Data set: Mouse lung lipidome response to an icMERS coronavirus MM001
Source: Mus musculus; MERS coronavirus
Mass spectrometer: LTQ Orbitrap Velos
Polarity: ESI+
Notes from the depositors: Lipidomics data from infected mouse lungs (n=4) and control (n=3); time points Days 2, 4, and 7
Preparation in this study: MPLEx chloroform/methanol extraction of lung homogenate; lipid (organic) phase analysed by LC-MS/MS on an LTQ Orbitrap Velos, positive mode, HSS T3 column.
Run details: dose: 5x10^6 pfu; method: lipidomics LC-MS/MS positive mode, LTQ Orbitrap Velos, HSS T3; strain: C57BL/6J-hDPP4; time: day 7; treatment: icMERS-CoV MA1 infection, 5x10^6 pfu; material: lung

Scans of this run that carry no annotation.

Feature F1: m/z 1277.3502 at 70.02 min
355.0964 : 100, 429.1690 : 93, 430.2074 : 56, 341.0947 : 45, 356.1266 : 40, 503.2019 : 37, 281.1227 : 33, 357.1758 : 33, 431.1415 : 30, 504.1818 : 29, 1261.4238 : 28, 505.1798 : 22, 342.0587 : 14, 1244.7529 : 12, 1260.4403 : 12, 343.2032 : 10, 325.1262 : 10, 283.0164 : 10, 695.8012 : 10, 415.0775 : 9, 1245.6094 : 7, 282.0368 : 7, 1243.5082 : 7, 370.2303 : 6, 326.1479 : 6, 267.1366 : 6, 651.1619 : 6, 327.0883 : 6

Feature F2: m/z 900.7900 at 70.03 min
883.9645 : 100, 601.6843 : 27, 602.7064 : 27, 603.6722 : 26, 600.6782 : 17, 882.9128 : 8, 865.9525 : 6, 599.6932 : 5

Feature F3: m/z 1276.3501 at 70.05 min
355.1295 : 100, 429.2504 : 85, 503.2174 : 56, 281.1048 : 43, 504.1862 : 42, 430.2571 : 38, 356.1199 : 37, 341.0768 : 34, 282.1888 : 18, 1260.4951 : 16, 325.1470 : 16, 1244.5280 : 11, 415.0543 : 11, 652.2405 : 11, 342.2162 : 10, 326.0394 : 9, 267.1962 : 7, 577.3693 : 6, 1259.5239 : 6, 693.8434 : 6, 578.3502 : 5, 295.0559 : 5, 1243.3680 : 4, 371.3663 : 4, 370.3010 : 4, 327.2726 : 4, 653.1682 : 3, 1091.4594 : 3

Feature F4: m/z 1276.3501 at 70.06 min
355.1083 : 100, 429.2455 : 94, 503.2666 : 64, 281.0987 : 41, 341.0752 : 40, 1259.5615 : 17, 1243.2953 : 14, 1276.3613 : 14, 325.1426 : 11, 415.0955 : 11, 267.0845 : 10, 327.0093 : 9, 577.3318 : 8, 369.2166 : 7, 651.0219 : 5, 295.0435 : 4, 1258.8738 : 4, 1241.7189 : 4, 1021.4143 : 4, 624.7262 : 4, 669.8317 : 3, 1258.0366 : 3, 265.0869 : 3, 725.2581 : 3, 1020.3468 : 2, 1037.1001 : 2

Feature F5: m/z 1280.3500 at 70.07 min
355.0992 : 100, 431.0894 : 93, 429.1434 : 82, 430.1245 : 78, 356.1667 : 76, 505.1948 : 76, 281.0714 : 71, 357.0433 : 70, 341.0392 : 46, 503.2137 : 40, 504.1476 : 39, 1263.3982 : 39, 1247.3904 : 37, 282.1423 : 33, 283.0046 : 31, 506.2437 : 31, 343.0286 : 29, 358.0515 : 26, 432.2462 : 23, 342.0224 : 20, 325.0757 : 17, 1262.4196 : 17, 267.1116 : 16, 328.0540 : 15, 344.1273 : 15, 326.0857 : 13, 507.2687 : 13, 653.0947 : 12

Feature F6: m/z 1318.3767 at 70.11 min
707.7080 : 100, 684.7307 : 62, 710.7346 : 61, 694.6420 : 53, 739.6031 : 52, 683.8701 : 50, 742.3915 : 44, 1287.9927 : 43, 1081.0288 : 42, 958.8835 : 36, 1301.3978 : 36, 1302.0667 : 33, 669.7976 : 33, 1275.1713 : 31, 660.8574 : 30, 680.4915 : 26, 708.8584 : 25, 855.1211 : 25, 1244.5090 : 23, 816.1429 : 23, 890.9529 : 23, 649.7275 : 22, 666.4733 : 22, 1123.3395 : 21, 1188.2255 : 19, 682.6893 : 16, 620.6029 : 14, 932.3417 : 13

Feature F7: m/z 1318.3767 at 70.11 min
1300.2339 : 100, 692.4619 : 89, 836.1011 : 67, 651.7622 : 46, 679.7090 : 46, 709.9871 : 45, 906.1014 : 40, 1218.3466 : 37, 742.6834 : 37, 1258.2731 : 32, 712.8708 : 27, 1260.4840 : 26, 1189.3759 : 25, 1276.6610 : 22, 1020.1698 : 21, 680.6847 : 21, 691.5374 : 20, 689.6190 : 20, 667.8615 : 20, 683.6478 : 19, 742.0378 : 17, 1052.4705 : 17, 677.6824 : 17, 1282.7639 : 17, 1078.0887 : 16, 693.7151 : 15, 678.7533 : 13, 1217.3101 : 12

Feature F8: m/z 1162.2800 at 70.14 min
581.6422 : 100, 582.6451 : 50, 580.6379 : 49

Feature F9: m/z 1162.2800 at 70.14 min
581.7825 : 100, 582.7221 : 50, 580.8298 : 49

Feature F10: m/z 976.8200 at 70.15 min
959.9866 : 100, 959.0365 : 68, 626.6752 : 14, 653.7111 : 12, 652.6627 : 12, 627.6839 : 11, 678.6964 : 11, 676.6752 : 10, 677.6890 : 10, 628.6882 : 10, 654.6985 : 8, 602.6769 : 8, 679.6973 : 8, 704.7106 : 7, 625.6608 : 7, 629.6742 : 7, 942.0393 : 6, 651.6970 : 6, 705.7153 : 6, 655.7646 : 6, 601.6654 : 5, 630.8065 : 5, 649.6819 : 5, 675.6886 : 4, 603.6499 : 3, 650.6622 : 3, 941.0476 : 3, 958.2214 : 3

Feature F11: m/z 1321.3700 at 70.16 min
1303.1674 : 100, 712.7439 : 46, 669.8667 : 42, 1217.7047 : 26, 710.7680 : 25, 737.9450 : 25, 1202.5312 : 19, 1020.9875 : 19, 1261.5516 : 17, 706.5566 : 17, 1243.5750 : 16, 650.7164 : 16, 1219.4044 : 16, 651.7821 : 15, 711.8804 : 15, 694.7465 : 15, 667.5806 : 13, 688.6337 : 13, 1003.8175 : 12, 714.7812 : 12, 685.6625 : 11, 793.7273 : 10, 1055.2993 : 10, 582.9326 : 10, 822.8500 : 10, 1090.4786 : 9, 672.2303 : 8, 1285.4922 : 8

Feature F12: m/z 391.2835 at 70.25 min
279.2136 : 100, 149.0134 : 88, 167.0541 : 23, 261.1980 : 21, 373.4322 : 2

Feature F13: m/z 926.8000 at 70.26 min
909.9490 : 100, 909.1418 : 19, 627.6644 : 15, 626.6530 : 12, 602.6655 : 10, 628.6912 : 10, 603.6520 : 10, 629.6877 : 8, 580.6503 : 7, 579.6710 : 7, 601.6401 : 5, 891.9442 : 5, 625.6884 : 5, 599.6741 : 4, 578.6576 : 4, 581.6719 : 3, 600.6753 : 3, 671.7075 : 3, 645.6406 : 2

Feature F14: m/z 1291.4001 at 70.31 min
369.2408 : 100, 295.1447 : 47, 281.0926 : 34, 370.2734 : 29, 371.2084 : 25, 282.0425 : 19, 296.1013 : 18, 297.2078 : 11, 1274.3597 : 10, 1275.3368 : 10, 283.1392 : 8, 666.0183 : 7, 709.7508 : 6, 655.7968 : 6, 641.7628 : 6, 443.0441 : 6, 693.7612 : 5, 444.4510 : 5, 669.7700 : 5, 265.1212 : 4, 639.8075 : 4, 664.6823 : 4, 814.8531 : 4, 681.8046 : 4, 683.8549 : 4, 684.8087 : 4, 429.3099 : 3, 598.6018 : 3

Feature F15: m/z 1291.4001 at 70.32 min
369.1653 : 100, 295.1516 : 63, 370.1848 : 59, 281.1224 : 48, 296.1685 : 23, 638.9464 : 13, 1274.3619 : 10, 1273.3394 : 10, 282.0722 : 9, 265.0719 : 9, 664.8057 : 8, 640.9159 : 6, 666.4568 : 6, 636.7346 : 6, 592.2626 : 6, 639.7311 : 6, 1127.7233 : 6, 682.7000 : 5, 707.7565 : 5, 1257.9164 : 5, 1201.6427 : 5, 444.2283 : 5, 739.3397 : 5, 905.9773 : 4, 679.7424 : 4, 685.6450 : 4, 656.6462 : 4, 683.7031 : 4

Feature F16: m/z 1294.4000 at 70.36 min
369.1007 : 100, 295.2463 : 89, 371.2223 : 87, 370.2244 : 84, 281.1501 : 71, 296.1735 : 71, 1276.1426 : 54, 282.1262 : 42, 372.3108 : 42, 1276.9014 : 32, 683.7635 : 30, 666.9966 : 28, 297.2253 : 26, 1206.7378 : 24, 711.8689 : 22, 1234.3391 : 22, 1180.8661 : 22, 682.5674 : 21, 556.6771 : 20, 694.6786 : 19, 988.8346 : 18, 538.3717 : 17, 907.5581 : 16, 638.9696 : 16, 691.7862 : 15, 709.2828 : 15, 1090.6405 : 15, 1278.5098 : 15

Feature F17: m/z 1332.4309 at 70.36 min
697.8896 : 100, 1315.5568 : 99, 623.7299 : 69, 773.0126 : 66, 1048.9828 : 62, 700.7737 : 59, 706.6316 : 58, 750.8177 : 55, 1316.2570 : 54, 851.1614 : 44, 1288.2100 : 42, 1326.0038 : 37, 1275.0431 : 36, 727.1329 : 35, 1219.5370 : 33, 1208.7189 : 33, 694.7296 : 31, 1167.4047 : 31, 749.7390 : 31, 682.8458 : 30, 695.8131 : 30, 1201.7913 : 30, 584.9474 : 30, 724.6473 : 29, 698.7116 : 29, 1115.4242 : 28, 715.8962 : 28, 751.8422 : 26

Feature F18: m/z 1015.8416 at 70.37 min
998.1704 : 100, 999.2316 : 69, 956.1686 : 32, 980.4928 : 27, 957.3477 : 20, 759.9540 : 14, 731.6674 : 12, 895.9806 : 11, 623.5148 : 10, 958.3097 : 10, 884.5250 : 10, 976.4604 : 9, 701.7562 : 9, 709.6060 : 9, 997.2014 : 9, 692.8236 : 9, 735.8231 : 8, 899.8124 : 8, 629.4471 : 8, 325.3929 : 8, 745.7522 : 7, 959.4950 : 7, 871.3733 : 7, 604.7306 : 7, 624.6742 : 7, 728.6575 : 7, 712.5823 : 7, 429.4575 : 7

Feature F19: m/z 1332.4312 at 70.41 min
1314.3322 : 100, 725.8082 : 76, 700.8055 : 56, 891.8408 : 48, 697.8188 : 46, 1315.2302 : 46, 709.8843 : 44, 733.7931 : 44, 748.8605 : 42, 1300.1616 : 37, 722.6329 : 33, 1007.0059 : 32, 810.8102 : 32, 601.6541 : 30, 724.6246 : 30, 723.7142 : 30, 970.0773 : 29, 1247.3274 : 28, 755.6509 : 28, 726.7212 : 26, 965.2446 : 25, 1250.5686 : 25, 1046.0830 : 24, 682.7072 : 23, 749.7139 : 23, 972.1400 : 22, 1112.0776 : 20, 1064.9885 : 20

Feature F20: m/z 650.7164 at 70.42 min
633.7599 : 100, 632.7131 : 21, 295.2746 : 13, 323.3473 : 12, 340.3274 : 3, 153.0687 : 3, 339.4197 : 3, 594.5540 : 3

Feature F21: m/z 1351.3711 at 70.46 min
429.1488 : 100, 355.1387 : 93, 430.2343 : 66, 356.2486 : 56, 503.2662 : 47, 504.2814 : 42, 431.1660 : 38, 341.1295 : 37, 281.0915 : 26, 505.2568 : 23, 342.0446 : 20, 343.1097 : 18, 357.1834 : 17, 325.1354 : 14, 1319.4169 : 14, 327.0911 : 13, 725.9081 : 13, 1318.0212 : 12, 1335.6039 : 12, 751.7578 : 11, 282.0831 : 10, 578.1945 : 10, 1292.4709 : 9, 650.9794 : 6, 1334.4644 : 6, 744.5118 : 5, 727.1030 : 5, 875.1212 : 5

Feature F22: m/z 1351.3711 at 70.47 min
429.1824 : 100, 355.1333 : 82, 430.1250 : 56, 341.0623 : 43, 503.1828 : 43, 356.1118 : 32, 281.0941 : 28, 504.2747 : 18, 342.1122 : 17, 325.0616 : 15, 1318.2659 : 13, 327.1302 : 10, 1334.2802 : 9, 1333.5524 : 8, 328.0624 : 8, 369.2061 : 5, 282.1852 : 5, 1110.7170 : 5, 578.2102 : 4, 1095.5112 : 4, 295.0879 : 4, 1316.9711 : 4, 326.0618 : 4, 742.6920 : 3, 652.2821 : 3, 724.9941 : 3, 415.1258 : 3, 740.9734 : 3

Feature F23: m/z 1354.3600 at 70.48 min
431.1665 : 100, 429.1536 : 96, 355.0994 : 86, 357.1278 : 74, 430.1840 : 73, 356.0945 : 64, 505.1721 : 52, 281.0677 : 45, 341.0474 : 44, 432.1301 : 34, 343.0653 : 32, 1321.1716 : 29, 504.1647 : 24, 342.0473 : 23, 503.2624 : 22, 506.2649 : 19, 1354.3730 : 19, 1336.2731 : 18, 326.9960 : 17, 283.0611 : 16, 358.0734 : 14, 325.0083 : 14, 433.2154 : 13, 359.0998 : 11, 1337.3680 : 11, 507.2784 : 10, 326.0475 : 10, 727.6140 : 9

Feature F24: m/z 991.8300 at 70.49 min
974.2261 : 100, 975.1013 : 78, 932.0454 : 48, 973.5143 : 42, 957.0815 : 19, 934.0859 : 18, 916.0964 : 14, 600.6514 : 13, 642.6705 : 13, 948.3364 : 12, 707.7974 : 12, 686.8037 : 11, 787.5000 : 10, 945.5255 : 10, 918.1353 : 10, 577.7095 : 9, 737.8728 : 9, 861.4932 : 9, 813.8186 : 9, 955.9785 : 9, 955.0095 : 9, 735.6420 : 9, 663.8217 : 8, 796.1589 : 8, 613.7911 : 8, 623.1684 : 8, 809.0591 : 8, 961.6121 : 7

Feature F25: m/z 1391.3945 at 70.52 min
1374.3483 : 100, 765.9514 : 58, 1332.4669 : 57, 737.8165 : 50, 781.7363 : 41, 763.6598 : 27, 1346.4352 : 26, 755.7356 : 24, 767.9000 : 24, 770.4774 : 22, 739.8217 : 21, 812.8418 : 19, 1024.0701 : 18, 790.0127 : 18, 816.8632 : 18, 1177.4794 : 18, 782.8036 : 17, 1337.6805 : 15, 715.6568 : 14, 764.8728 : 14, 1013.9366 : 14, 804.9639 : 13, 741.0484 : 13, 819.1489 : 13, 626.5337 : 13, 761.9538 : 13, 961.7344 : 13, 1375.3925 : 12

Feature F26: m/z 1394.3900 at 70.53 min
1376.3083 : 100, 739.6436 : 79, 953.4452 : 39, 768.8180 : 37, 771.8193 : 34, 1263.5685 : 33, 626.7651 : 32, 1276.4507 : 32, 795.8301 : 29, 742.7766 : 28, 1351.2902 : 26, 789.8940 : 25, 1377.6432 : 25, 779.7402 : 23, 761.8691 : 22, 1364.4769 : 21, 627.8956 : 21, 744.8712 : 20, 762.6449 : 19, 968.0344 : 19, 1054.0341 : 19, 1315.1802 : 18, 743.6674 : 18, 820.7493 : 17, 1138.4431 : 17, 642.8730 : 16, 740.7740 : 16, 784.7000 : 12

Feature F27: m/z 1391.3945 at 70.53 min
1373.4514 : 100, 780.7660 : 70, 739.8183 : 69, 740.8641 : 62, 1372.2854 : 49, 1374.3635 : 39, 779.6813 : 34, 1006.9706 : 33, 1023.0408 : 32, 737.0046 : 32, 1330.7581 : 32, 1277.1604 : 30, 1361.1465 : 29, 768.0569 : 29, 784.6876 : 29, 1321.3566 : 28, 764.9606 : 28, 752.6709 : 27, 951.0278 : 26, 1332.4894 : 26, 782.8528 : 25, 804.8013 : 22, 738.9784 : 22, 765.8480 : 21, 756.7183 : 21, 722.7687 : 20, 1355.6469 : 19, 793.8993 : 19

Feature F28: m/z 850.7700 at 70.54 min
551.6500 : 100, 550.6738 : 93, 577.6583 : 91, 579.6693 : 74, 578.6857 : 66, 576.6672 : 62, 833.9409 : 48, 605.7045 : 33, 549.6824 : 28, 604.7165 : 22, 575.6691 : 17, 552.6358 : 10, 553.6812 : 8, 833.1826 : 8, 603.6967 : 6, 815.9707 : 3, 580.4302 : 3

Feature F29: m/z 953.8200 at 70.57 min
936.9773 : 100, 935.9794 : 55, 649.6234 : 29, 653.6743 : 21, 654.6835 : 19, 669.6487 : 16, 603.6670 : 15, 652.6962 : 13, 655.7548 : 13, 604.6484 : 10, 602.6820 : 9, 656.7744 : 8, 605.7073 : 6, 918.9979 : 4, 935.1251 : 3, 601.7722 : 3, 651.7148 : 3, 650.6224 : 3, 625.6906 : 3, 630.7451 : 3, 918.0284 : 3, 629.7874 : 3, 606.7181 : 3, 628.7595 : 2

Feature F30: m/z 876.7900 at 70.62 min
577.6412 : 100, 859.9424 : 92, 576.6508 : 81, 603.6440 : 65, 602.6719 : 46, 605.6658 : 44, 579.6506 : 33, 604.6605 : 33, 578.6382 : 31, 575.6848 : 28, 601.6883 : 13, 841.9321 : 9, 859.2196 : 6
